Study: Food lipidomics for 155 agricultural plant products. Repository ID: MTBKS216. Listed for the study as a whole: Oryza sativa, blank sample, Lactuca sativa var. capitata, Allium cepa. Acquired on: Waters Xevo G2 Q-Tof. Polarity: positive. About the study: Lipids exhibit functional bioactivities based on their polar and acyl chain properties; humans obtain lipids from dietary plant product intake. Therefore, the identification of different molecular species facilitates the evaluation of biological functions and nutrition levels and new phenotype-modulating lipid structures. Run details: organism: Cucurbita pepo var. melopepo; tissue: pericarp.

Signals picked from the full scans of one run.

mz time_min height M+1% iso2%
1031.777 6.11 5.7e2 - -
906.721 6.14 1.1e3 - -
898.656 6.14 7.0e2 - -
747.611 6.14 6.4e2 - -
748.622 6.14 5.8e2 - -
944.751 6.14 4.7e2 - -
383.282 6.14 4.3e2 - -
781.570 6.14 4.1e2 - -
873.246 6.14 4.0e2 - -
171.147 6.14 3.7e2 - -
714.553 6.14 3.2e2 - -
785.559 6.14 3.2e2 - -
907.530 6.14 3.1e2 - -
815.654 6.18 1.3e3 - -
943.735 6.18 6.7e2 - -
908.507 6.18 4.4e2 - -
899.647 6.18 3.9e2 - -
165.128 6.18 3.8e2 - -
392.294 6.18 3.0e2 - -
188.959 6.21 7.6e2 - -
1441.917 6.21 5.5e2 103 -
887.729 6.21 3.7e2 - -
899.637 6.21 3.2e2 - -
853.623 6.21 3.1e2 - -
710.477 6.24 1.1e3 67 -
955.757 6.24 9.4e2 - -
714.509 6.24 7.6e2 - -
839.669 6.24 6.9e2 - -
882.704 6.24 4.2e2 - -
856.591 6.24 2.8e2 - -
716.667 6.24 2.7e2 - -
1076.841 6.27 4.8e2 - -
1462.937 6.27 4.4e2 - -
908.525 6.27 3.1e2 - -
391.281 6.29 1.2e3 - -
894.540 6.29 1.0e3 - -
149.934 6.29 6.9e2 - -
840.661 6.29 5.6e2 - -
882.670 6.29 4.0e2 - -
672.625 6.31 4.8e2 - -
745.596 6.33 7.9e2 - -
575.500 6.33 5.2e2 - -
1459.974 6.33 4.9e2 - -
842.581 6.33 4.6e2 - -
535.418 6.35 9.9e2 - -
1443.937 6.35 9.2e2 - -
1056.808 6.35 6.1e2 - -
607.560 6.35 4.7e2 - -
1463.999 6.35 3.4e2 - -
424.791 6.35 2.6e2 - -
701.597 6.38 1.1e3 - -
170.130 6.38 8.5e2 - -
782.631 6.38 5.6e2 - -
885.737 6.38 5.5e2 - -
747.596 6.38 4.6e2 60 -
930.753 6.38 3.0e2 - -
573.487 6.38 3.0e2 - -
789.471 6.40 9.9e2 - -
946.761 6.40 5.3e2 - -
767.600 6.40 5.0e2 - -
873.752 6.40 4.1e2 - -
167.036 6.40 2.8e2 - -
910.744 6.42 9.8e2 - -
725.692 6.42 8.4e2 - -
149.932 6.42 7.1e2 - -
758.555 6.42 6.9e2 - -
780.543 6.42 6.0e2 - -
759.580 6.42 4.5e2 - -
536.443 6.42 3.0e2 - -
870.691 6.44 8.3e2 - -
898.736 6.44 7.7e2 - -
887.743 6.44 7.5e2 - -
839.655 6.44 3.9e2 - -
785.653 6.44 3.7e2 - -
1458.969 6.44 3.6e2 - -
392.287 6.44 3.6e2 - -
1465.914 6.44 3.2e2 - -
1466.947 6.44 3.1e2 - -
391.289 6.46 1.2e3 - -
725.670 6.46 6.4e2 - -
190.954 6.46 5.9e2 - -
785.587 6.46 5.3e2 - -
899.755 6.47 4.4e2 - -
785.570 6.47 4.4e2 - -
711.468 6.47 3.5e2 - -
693.450 6.48 4.8e2 - -
573.495 6.48 4.5e2 - -
869.695 6.48 3.8e2 - -
780.648 6.48 3.6e2 - -
707.662 6.48 3.3e2 - -
760.571 6.48 2.9e2 - -
1444.961 6.50 1.0e3 - -
707.623 6.50 8.1e2 - -
842.594 6.50 5.1e2 - -
775.279 6.50 4.0e2 - -
338.342 6.50 3.6e2 - -
957.756 6.50 3.0e2 - -
595.466 6.50 2.7e2 - -
894.548 6.51 7.8e2 67 -
758.569 6.51 7.7e2 - -
